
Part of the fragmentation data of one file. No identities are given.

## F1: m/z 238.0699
115.0564  9.90
142.0647  44.70
160.0776  3.40
170.0593  100.00
188.0699  83.98
